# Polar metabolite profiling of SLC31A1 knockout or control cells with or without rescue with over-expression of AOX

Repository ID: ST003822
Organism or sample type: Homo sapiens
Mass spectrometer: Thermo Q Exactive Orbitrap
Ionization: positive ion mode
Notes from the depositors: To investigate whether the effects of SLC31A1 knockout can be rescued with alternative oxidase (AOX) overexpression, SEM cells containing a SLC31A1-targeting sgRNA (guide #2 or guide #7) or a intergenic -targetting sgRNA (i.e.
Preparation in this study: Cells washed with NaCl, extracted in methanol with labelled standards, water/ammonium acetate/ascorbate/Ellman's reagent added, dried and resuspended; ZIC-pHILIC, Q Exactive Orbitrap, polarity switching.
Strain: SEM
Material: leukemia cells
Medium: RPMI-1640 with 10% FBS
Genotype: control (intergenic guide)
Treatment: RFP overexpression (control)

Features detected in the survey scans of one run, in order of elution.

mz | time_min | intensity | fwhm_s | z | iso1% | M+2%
215.139 | 2.33 | 2.1e5 | 14 | - | - | -
423.150 | 2.33 | 2.0e5 | 14 | - | - | -
178.097 | 2.33 | 2.0e5 | 33 | - | - | -
370.045 | 2.33 | 1.3e5 | 17 | - | - | -
461.009 | 2.33 | 1.2e5 | 21 | - | - | -
409.029 | 2.33 | 1.1e5 | 14 | - | - | -
367.004 | 2.33 | 1.0e5 | 6 | - | - | -
328.258 | 2.33 | 1.0e5 | 9 | - | - | -
449.111 | 2.33 | 9.1e4 | 14 | - | - | -
361.049 | 2.33 | 8.2e4 | 11 | - | - | -
421.016 | 2.33 | 7.6e4 | 15 | - | - | -
343.038 | 2.33 | 6.9e4 | 15 | - | - | -
802.661 | 2.33 | 5.2e4 | 32 | - | - | -
286.055 | 2.36 | 5.2e4 | 9 | - | - | -
114.091 | 2.41 | 3.8e5 | 36 | - | - | -
212.149 | 2.41 | 3.6e5 | 32 | - | - | -
241.082 | 2.41 | 1.3e5 | 23 | - | - | -
234.077 | 2.41 | 9.7e4 | 42 | - | - | -
568.990 | 2.41 | 8.4e4 | 26 | - | - | -
139.123 | 2.41 | 6.2e4 | 32 | - | - | -
181.097 | 2.41 | 5.9e4 | 41 | - | - | -
270.109 | 2.41 | 5.3e4 | 33 | - | - | -
300.071 | 2.41 | 4.5e4 | 11 | - | - | -
276.097 | 2.41 | 4.2e4 | 11 | - | - | -
281.139 | 2.41 | 3.9e4 | 14 | - | - | -
516.008 | 2.41 | 3.7e4 | 11 | - | - | -
283.030 | 2.43 | 2.1e5 | 24 | - | - | -
208.016 | 2.43 | 1.6e5 | 15 | - | - | -
148.087 | 2.43 | 1.3e5 | 39 | - | - | -
177.112 | 2.43 | 1.2e5 | 27 | - | - | -
167.074 | 2.43 | 8.6e4 | 8 | - | - | -
432.038 | 2.43 | 8.4e4 | 33 | - | - | -
124.076 | 2.43 | 5.9e4 | 39 | - | - | -
210.013 | 2.43 | 5.3e4 | 11 | - | - | -
120.068 | 2.46 | 1.5e5 | 9 | - | - | -
167.089 | 2.46 | 9.9e4 | 15 | - | - | -
198.112 | 2.46 | 6.7e4 | 42 | - | - | -
181.026 | 2.46 | 6.1e4 | 17 | - | - | -
156.102 | 2.46 | 5.6e4 | 17 | - | - | -
310.110 | 2.46 | 4.9e4 | 14 | - | - | -
255.061 | 2.46 | 4.8e4 | 21 | - | - | -
135.055 | 2.46 | 4.7e4 | 6 | - | - | -
184.133 | 2.46 | 4.6e4 | 20 | - | - | -
167.139 | 2.46 | 4.2e4 | 11 | - | - | -
160.076 | 2.46 | 4.1e4 | 9 | - | - | -
136.063 | 2.48 | 1.9e5 | 30 | - | - | -
214.107 | 2.48 | 1.3e5 | 32 | - | - | -
168.079 | 2.48 | 9.7e4 | 36 | - | - | -
213.123 | 2.48 | 6.2e4 | 30 | - | - | -
186.149 | 2.48 | 4.6e4 | 9 | - | - | -
179.064 | 2.48 | 3.8e4 | 14 | - | - | -
341.140 | 2.48 | 3.6e4 | 6 | - | - | -
294.054 | 2.51 | 9.2e4 | 23 | - | - | -
355.112 | 2.51 | 8.9e4 | 35 | - | - | -
199.097 | 2.51 | 8.0e4 | 38 | - | - | -
371.107 | 2.51 | 5.7e4 | 15 | - | - | -
193.002 | 2.51 | 3.9e4 | 9 | - | - | -
268.960 | 2.53 | 1.1e5 | 36 | - | - | -
238.118 | 2.53 | 5.5e4 | 14 | - | - | -
260.103 | 2.53 | 4.8e4 | 30 | - | - | -
260.064 | 2.53 | 3.7e4 | 8 | - | - | -
211.045 | 2.56 | 9.8e4 | 30 | - | - | -
169.133 | 2.56 | 9.2e4 | 33 | - | - | -
172.097 | 2.56 | 8.0e4 | 39 | - | - | -
90.091 | 2.56 | 4.7e4 | 20 | - | - | -
323.086 | 2.58 | 2.9e5 | 20 | 1 | 13 | -
351.081 | 2.58 | 1.9e5 | 20 | - | - | -
250.118 | 2.58 | 1.8e5 | 66 | - | - | -
169.085 | 2.58 | 8.0e4 | 57 | - | - | -
385.069 | 2.58 | 5.5e4 | 26 | - | - | -
179.082 | 2.58 | 5.1e4 | 17 | - | - | -
431.035 | 2.61 | 3.3e5 | 32 | - | - | -
130.086 | 2.61 | 2.1e5 | 17 | - | - | -
347.079 | 2.61 | 2.0e5 | 30 | - | - | -
388.056 | 2.61 | 1.3e5 | 17 | - | - | -
89.060 | 2.61 | 1.2e5 | 24 | - | - | -
295.092 | 2.61 | 8.5e4 | 77 | - | - | -
376.058 | 2.61 | 6.8e4 | 33 | - | - | -
310.102 | 2.61 | 4.9e4 | 24 | - | - | -
425.074 | 2.61 | 4.7e4 | 11 | - | - | -
421.134 | 2.63 | 1.1e5 | 39 | - | - | -
188.055 | 2.63 | 8.1e4 | 37 | - | - | -
836.535 | 2.63 | 5.2e4 | 11 | - | - | -
445.108 | 2.63 | 4.7e4 | 12 | - | - | -
420.318 | 2.63 | 4.5e4 | 20 | - | - | -
279.097 | 2.66 | 3.0e5 | 60 | 1 | 23 | -
133.086 | 2.66 | 1.4e5 | 36 | - | - | -
212.055 | 2.66 | 1.3e5 | 24 | - | - | -
283.092 | 2.66 | 8.8e4 | 33 | - | - | -
301.066 | 2.66 | 4.7e4 | 6 | - | - | -
300.070 | 2.66 | 4.6e4 | 9 | - | - | -
152.082 | 2.68 | 8.1e4 | 25 | - | - | -
462.966 | 2.68 | 8.0e4 | 14 | - | - | -
183.113 | 2.68 | 7.5e4 | 29 | - | - | -
100.076 | 2.68 | 7.4e4 | 48 | - | - | -
201.124 | 2.68 | 6.2e4 | 17 | - | - | -
627.530 | 2.68 | 5.9e4 | 15 | - | - | -
197.045 | 2.68 | 5.9e4 | 8 | - | - | -
840.564 | 2.68 | 5.7e4 | 12 | - | - | -
241.154 | 2.68 | 5.3e4 | 51 | - | - | -
